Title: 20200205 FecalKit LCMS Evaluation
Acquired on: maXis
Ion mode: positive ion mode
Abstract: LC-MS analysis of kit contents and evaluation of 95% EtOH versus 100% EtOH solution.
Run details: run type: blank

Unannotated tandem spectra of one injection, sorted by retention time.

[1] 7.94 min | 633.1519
- 102.0981|3
- 141.0402|3
- 209.0195|3
- 269.8530|3
- 313.8985|3
- 373.0947|3
- 447.1087|3
- 493.2120|3
- 542.6747|3
- 599.3452|3
- 616.3408|4
- 631.4281|3
- 631.4886|5
- 633.1519|100

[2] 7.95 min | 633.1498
- 123.0540|1
- 131.0187|1
- 140.8788|1
- 181.1030|1
- 224.0451|1
- 248.0789|1
- 258.8459|1
- 281.0384|1
- 321.2295|1
- 355.0568|2
- 371.0922|2
- 372.0955|1
- 373.0834|1
- 633.1506|100

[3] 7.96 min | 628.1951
- 207.0140|40
- 223.0498|66
- 224.0531|17
- 225.0256|33
- 266.9850|18
- 281.0398|43
- 297.0790|16
- 299.0474|38
- 355.0608|71
- 371.0934|100
- 372.1007|35
- 445.1181|49
- 446.1091|21
- 625.0464|16

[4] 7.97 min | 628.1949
- 223.0490|26
- 225.0434|23
- 265.0041|20
- 266.9851|42
- 281.0369|45
- 299.0503|19
- 355.0601|81
- 356.0641|33
- 371.0921|100
- 372.0919|36
- 372.1268|18
- 373.0893|20
- 445.1280|18
- 446.1303|15

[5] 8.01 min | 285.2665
- 85.0700|7
- 89.0304|8
- 93.0399|6
- 99.0523|5
- 102.0346|6
- 107.0570|9
- 111.0568|11
- 123.0162|8
- 182.1439|5
- 203.1304|6
- 213.1010|6
- 228.8524|6
- 229.2079|7
- 285.2680|100

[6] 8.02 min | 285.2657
- 80.9195|14
- 82.0420|13
- 82.9182|12
- 90.9486|13
- 109.0732|13
- 120.0673|12
- 123.0529|14
- 149.1109|15
- 165.1484|17
- 172.1511|17
- 202.1679|13
- 208.9999|14
- 244.9848|13
- 285.2672|100

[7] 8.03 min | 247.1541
- 124.0620|100
- 125.0645|13
- 148.0661|3
- 189.0925|4
- 212.1290|2
- 247.1528|16

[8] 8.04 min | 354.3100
- 90.9462|17
- 113.0519|25
- 118.9489|10
- 135.0580|11
- 141.0887|10
- 157.1187|10
- 186.1217|13
- 237.1291|11
- 313.2854|33
- 314.2859|17
- 331.2937|100
- 332.2984|22
- 349.3071|16
- 354.3138|18

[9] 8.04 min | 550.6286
- 175.0137|6
- 184.8682|6
- 200.8361|6
- 226.9384|7
- 256.0631|8
- 265.1247|8
- 277.1661|7
- 298.3309|19
- 301.0020|6
- 314.7692|6
- 380.4062|6
- 454.8037|6
- 546.5865|5
- 550.6281|100

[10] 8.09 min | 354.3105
- 76.9707|6
- 99.0330|9
- 111.0833|6
- 113.0539|13
- 113.1122|6
- 117.0474|7
- 209.0732|6
- 296.2749|9
- 313.2848|32
- 319.7625|6
- 331.2926|100
- 332.2984|23
- 352.1780|6
- 354.3096|33

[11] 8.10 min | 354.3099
- 74.9930|6
- 76.9758|11
- 101.0131|6
- 120.0465|6
- 131.0647|15
- 239.8731|7
- 266.9868|8
- 295.2740|11
- 313.2802|30
- 331.2938|100
- 332.2981|24
- 333.2896|7
- 350.2997|7
- 354.3107|62

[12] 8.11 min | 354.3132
- 97.0188|10
- 99.0336|15
- 101.0149|26
- 113.0526|16
- 117.0472|16
- 129.0492|13
- 131.0645|13
- 147.0613|12
- 267.2395|9
- 295.2686|12
- 313.2822|21
- 331.2928|100
- 332.2924|26
- 349.3037|12

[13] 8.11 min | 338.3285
- 80.9159|96
- 82.9154|70
- 95.0568|58
- 97.0738|100
- 111.0539|93
- 125.1082|70
- 151.1296|68
- 198.1743|59
- 235.1116|74
- 280.2506|60
- 303.2920|66
- 321.3096|66
- 322.3136|54
- 336.1413|76

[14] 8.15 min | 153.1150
- 124.0619|12
- 153.1167|100

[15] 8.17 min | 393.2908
- 80.9177|5
- 82.9125|7
- 111.0171|5
- 114.1090|4
- 132.9609|5
- 149.0009|100
- 149.0412|5
- 167.0158|17
- 197.0634|6
- 209.1398|5
- 247.0858|5
- 266.1018|5
- 359.7596|5
- 393.2896|37

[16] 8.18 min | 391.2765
- 82.9174|4
- 113.1050|4
- 118.9463|5
- 121.0031|10
- 123.0123|4
- 149.0014|100
- 150.0065|19
- 157.0251|4
- 167.0129|24
- 281.1265|4
- 301.1620|5
- 333.1621|4
- 346.7606|5
- 389.2433|7

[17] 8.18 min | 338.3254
- 85.0731|68
- 97.0379|32
- 97.0736|100
- 114.0643|46
- 115.0473|38
- 142.1019|29
- 184.8692|62
- 198.1652|53
- 218.0924|29
- 233.2113|51
- 234.2142|30
- 247.2285|30
- 279.1525|29
- 321.3019|69

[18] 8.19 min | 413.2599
- 107.9394|3
- 216.9037|6
- 242.8328|4
- 268.1181|4
- 299.0996|4
- 301.1295|5
- 312.7586|4
- 361.2366|4
- 366.3659|4
- 373.1494|4
- 387.7768|4
- 411.1642|4
- 411.2062|6
- 413.2613|100

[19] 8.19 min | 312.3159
- 80.9171|15
- 112.0955|5
- 123.0606|5
- 138.8820|4
- 175.0919|4
- 181.0624|5
- 189.0715|4
- 196.0875|5
- 219.1960|4
- 237.0877|15
- 281.1235|4
- 293.2719|4
- 310.2977|8
- 312.3145|100

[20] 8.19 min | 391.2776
- 82.9060|7
- 113.1097|7
- 149.0008|100
- 150.0091|11
- 164.8920|7
- 167.0137|13
- 193.0357|10
- 203.0119|8
- 205.0622|8
- 243.1117|9
- 271.0604|7
- 300.8008|8
- 371.2630|8
- 389.1615|7

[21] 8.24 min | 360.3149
- 107.0100|10
- 126.1066|8
- 184.8701|18
- 191.0832|7
- 201.1458|8
- 211.0770|9
- 257.1697|8
- 277.1387|8
- 303.1494|12
- 313.0559|9
- 316.0405|6
- 333.1153|8
- 358.1857|7
- 360.3189|100

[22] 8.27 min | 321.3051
- 83.0532|7
- 95.0562|14
- 97.0720|13
- 111.0929|9
- 121.0735|11
- 136.0966|6
- 147.0587|8
- 191.0560|7
- 198.1053|7
- 215.0899|6
- 260.9393|7
- 291.0789|7
- 303.2887|15
- 321.3058|100

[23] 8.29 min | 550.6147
- 80.9160|74
- 156.9775|64
- 161.1146|62
- 190.8997|55
- 217.1387|62
- 268.9524|51
- 270.1230|55
- 315.0022|50
- 337.1568|49
- 370.8936|65
- 465.5208|57
- 499.4478|100
- 510.9377|57
- 548.5368|54

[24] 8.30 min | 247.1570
- 124.0619|100
- 125.0651|11
- 165.0961|2
- 189.0913|3
- 206.1238|6

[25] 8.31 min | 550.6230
- 169.0251|5
- 221.1206|7
- 225.9127|5
- 233.1337|5
- 242.8304|5
- 296.9612|5
- 304.9037|5
- 366.9587|5
- 386.9208|5
- 391.9639|6
- 446.7058|5
- 455.7737|6
- 489.2950|5
- 550.6283|100

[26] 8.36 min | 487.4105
- 80.9189|10
- 137.0691|9
- 151.1261|11
- 174.0499|12
- 190.9412|9
- 205.0310|10
- 227.0721|11
- 239.0813|9
- 339.1635|9
- 452.1797|9
- 484.2457|18
- 484.4625|9
- 485.1161|19
- 487.4098|100

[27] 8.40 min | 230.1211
- 111.0555|8
- 115.0119|6
- 125.1104|7
- 148.0668|9
- 149.0490|5
- 167.0439|8
- 171.0732|4
- 184.8687|18
- 191.9178|5
- 200.9534|4
- 230.1232|100

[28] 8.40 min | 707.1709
- 148.9140|5
- 225.9039|5
- 226.0345|7
- 298.0582|5
- 299.1368|5
- 352.1848|5
- 369.1754|7
- 372.1032|6
- 517.2463|5
- 537.5041|5
- 664.9680|6
- 705.3770|6
- 705.5172|5
- 707.1702|100

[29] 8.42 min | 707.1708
- 99.0219|2
- 133.0773|2
- 227.0289|3
- 282.0550|2
- 297.0682|2
- 299.0557|2
- 313.2755|1
- 343.1771|2
- 350.1511|2
- 356.0673|2
- 432.3601|2
- 459.8939|2
- 504.8354|2
- 707.1734|100

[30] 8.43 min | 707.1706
- 167.0355|1
- 225.0299|1
- 255.1091|1
- 266.9815|1
- 297.0737|1
- 301.0467|1
- 356.0674|1
- 359.0591|1
- 361.0218|1
- 371.0906|2
- 373.0928|2
- 431.0815|1
- 444.7347|1
- 707.1716|100

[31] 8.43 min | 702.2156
- 207.0169|31
- 223.0474|99
- 225.0254|51
- 266.9859|65
- 282.0374|30
- 285.0006|52
- 299.0622|33
- 355.0613|72
- 356.0634|48
- 371.0944|100
- 372.0974|45
- 373.0902|32
- 429.0836|56
- 445.1123|71

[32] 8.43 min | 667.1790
- 149.0196|17
- 221.0686|35
- 225.0261|22
- 239.0821|51
- 250.9761|17
- 342.0016|24
- 355.0619|23
- 359.0157|58
- 360.0189|46
- 360.3145|21
- 396.2350|19
- 418.9874|18
- 429.0798|100
- 430.0854|25

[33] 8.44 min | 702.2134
- 207.0150|31
- 223.0478|56
- 224.0484|32
- 267.9861|23
- 281.0426|55
- 299.0500|22
- 355.0591|45
- 357.0617|24
- 359.0127|23
- 371.0941|100
- 372.0928|42
- 429.0785|30
- 445.1149|48
- 446.1208|26

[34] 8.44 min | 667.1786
- 225.0252|43
- 239.0806|21
- 255.0141|17
- 281.0372|19
- 299.0489|17
- 341.0057|27
- 355.0562|36
- 356.0624|19
- 359.0157|23
- 400.9792|20
- 429.0818|100
- 430.0895|26
- 431.0836|43
- 665.3573|20

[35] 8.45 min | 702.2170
- 171.1906|17
- 207.0135|28
- 209.0163|17
- 223.0498|58
- 225.0339|18
- 286.0005|24
- 293.2065|17
- 299.0515|19
- 356.0641|32
- 371.0947|100
- 371.1433|17
- 373.0907|26
- 445.1144|35
- 446.1263|18

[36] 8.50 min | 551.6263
- 107.0591|17
- 123.0156|18
- 124.0249|19
- 177.0354|23
- 213.0445|17
- 239.1179|16
- 248.9651|19
- 270.1643|17
- 298.3365|100
- 301.3379|18
- 311.1764|24
- 357.1422|18
- 373.2945|17
- 384.7239|18

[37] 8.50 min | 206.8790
- 80.9112|8
- 83.0377|20
- 93.9984|10
- 124.0628|25
- 148.0666|25
- 149.0722|11
- 165.0928|100
- 166.0843|14
- 192.1272|11

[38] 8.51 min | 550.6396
- 99.9540|46
- 121.0350|42
- 149.1084|82
- 152.0638|44
- 198.8485|52
- 215.1246|43
- 260.9579|47
- 273.0252|42
- 298.3336|57
- 312.1391|46
- 323.1585|47
- 352.1693|52
- 519.2722|42
- 548.6087|100

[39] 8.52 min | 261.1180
- 124.0631|11
- 148.0646|8
- 152.1259|9
- 162.0696|11
- 187.0968|12
- 214.9994|12
- 241.9666|6
- 261.1170|100

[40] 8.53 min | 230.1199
- 82.9130|37
- 120.9381|42
- 139.9476|51
- 141.9119|24
- 148.0643|100
- 182.9426|45
- 184.8765|54
- 190.8857|34
- 213.0210|46

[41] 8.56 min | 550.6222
- 142.9164|4
- 207.0105|3
- 213.0999|4
- 235.0765|3
- 235.1195|3
- 261.1275|4
- 277.1288|4
- 298.3336|14
- 299.3375|10
- 384.2779|5
- 405.3243|3
- 410.2222|3
- 546.4725|3
- 550.6279|100

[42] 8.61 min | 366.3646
- 121.0343|8
- 123.0185|14
- 139.0524|9
- 169.0255|8
- 177.0664|14
- 184.8768|11
- 200.8347|9
- 284.2822|55
- 285.2882|25
- 295.1103|11
- 309.0032|11
- 309.1505|9
- 364.3078|8
- 366.3645|100

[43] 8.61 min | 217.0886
- 90.9488|28
- 133.9045|11
- 147.0946|12
- 160.9289|6
- 173.0371|7
- 217.0868|100

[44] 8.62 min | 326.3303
- 124.0486|5
- 137.0341|10
- 145.0808|6
- 149.0355|6
- 153.9748|6
- 184.8714|7
- 209.0482|5
- 225.2036|6
- 237.0916|15
- 245.8725|7
- 248.0840|5
- 279.1859|7
- 290.1709|5
- 326.3298|100

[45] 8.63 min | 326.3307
- 97.0728|6
- 107.0592|8
- 125.1117|7
- 158.9433|7
- 159.0678|7
- 165.0734|10
- 191.0012|7
- 208.0524|7
- 227.1130|9
- 267.0673|7
- 282.2703|11
- 324.2506|6
- 324.3140|8
- 326.3334|100

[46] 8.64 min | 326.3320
- 85.0682|6
- 123.0212|5
- 130.0988|7
- 135.0914|4
- 138.0430|8
- 163.0455|5
- 177.1504|5
- 186.9485|4
- 197.0639|8
- 255.1075|7
- 261.8842|5
- 284.7975|8
- 324.3142|7
- 326.3323|100

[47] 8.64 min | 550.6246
- 121.0780|3
- 164.0546|3
- 181.0109|4
- 190.8807|2
- 209.0615|3
- 228.9612|2
- 269.1239|4
- 298.3343|12
- 323.1348|3
- 337.7913|3
- 365.2054|3
- 403.1832|3
- 431.2081|3
- 550.6254|100

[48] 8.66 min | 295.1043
- 97.0739|25
- 111.0618|26
- 123.0147|55
- 163.0537|27
- 195.0809|64
- 205.0693|38
- 217.1334|33
- 234.0421|26
- 237.0947|57
- 238.0956|26
- 261.2522|31
- 293.1557|30
- 293.1987|47
- 295.1028|100

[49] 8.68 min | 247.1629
- 80.9174|2
- 124.0620|100
- 125.0644|8
- 148.0653|11
- 165.0946|3
- 189.0961|5
- 206.1239|3

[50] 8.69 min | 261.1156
- 80.9136|8
- 98.0359|7
- 110.0762|8
- 122.0533|8
- 133.9730|7
- 154.9660|10
- 157.0605|8
- 163.0777|8
- 185.8692|5
- 219.1228|8
- 221.0589|7
- 243.0674|6
- 245.0938|9
- 261.1168|100

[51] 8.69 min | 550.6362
- 95.0583|100
- 174.9882|48
- 181.1034|47
- 183.0077|49
- 183.0472|53
- 193.0651|50
- 278.1053|45
- 279.1062|45
- 284.9922|77
- 298.3372|80
- 307.1865|44
- 351.2048|51
- 385.1687|48
- 533.5083|56

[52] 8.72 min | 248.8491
- 80.9178|7
- 124.0624|100
- 125.0637|16
- 148.0649|10
- 165.0923|7
- 189.0916|2
- 206.1208|3
- 247.1542|6

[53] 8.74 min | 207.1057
- 83.0328|11
- 84.0142|16
- 90.9441|8
- 113.0439|6
- 124.0591|16
- 125.9760|6
- 138.0179|12
- 148.0626|56
- 149.0678|7
- 160.0765|11
- 162.1025|8
- 165.0928|63
- 166.0833|27
- 207.1086|100

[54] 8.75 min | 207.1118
- 80.9180|9
- 83.0276|38
- 107.0231|23
- 123.0015|9
- 125.0469|10
- 138.8860|10
- 147.0574|14
- 148.0662|41
- 149.0672|10
- 165.0925|100
- 166.0757|40
- 190.9797|9
- 191.1379|13
- 192.0961|11

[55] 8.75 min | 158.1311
- 83.0557|3
- 102.0635|17
- 158.1325|100

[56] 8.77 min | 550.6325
- 106.9376|3
- 111.0579|2
- 123.0125|4
- 135.0433|2
- 168.9624|2
- 177.0654|2
- 265.0921|3
- 297.0962|2
- 298.3330|7
- 411.2353|2
- 512.2851|2
- 548.6078|2
- 549.1309|3
- 550.6280|100

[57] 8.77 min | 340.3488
- 83.0554|10
- 95.0560|4
- 97.0729|8
- 111.0511|5
- 128.0825|3
- 135.0912|3
- 139.1254|3
- 303.2945|7
- 304.2928|6
- 321.3068|20
- 322.3120|5
- 323.3105|4
- 338.3320|100
- 340.3468|42

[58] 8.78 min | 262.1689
- 90.9495|27
- 138.1108|24
- 147.0610|16
- 152.0470|21
- 170.9722|23
- 173.1172|14
- 189.0682|18
- 205.0290|16
- 233.8931|33
- 243.0558|10
- 262.1674|100

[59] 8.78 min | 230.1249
- 95.0574|5
- 110.0802|12
- 121.0744|12
- 148.0590|6
- 155.0293|8
- 183.0827|11
- 188.9817|7
- 211.0784|6
- 212.1432|13
- 213.2235|8
- 230.1225|100

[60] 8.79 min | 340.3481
- 83.0548|7
- 97.0755|4
- 111.0534|5
- 114.0643|5
- 125.1071|5
- 128.0862|5
- 135.0936|7
- 156.1185|6
- 303.2915|9
- 304.2994|5
- 321.3050|24
- 322.3080|12
- 338.3318|98
- 340.3480|100
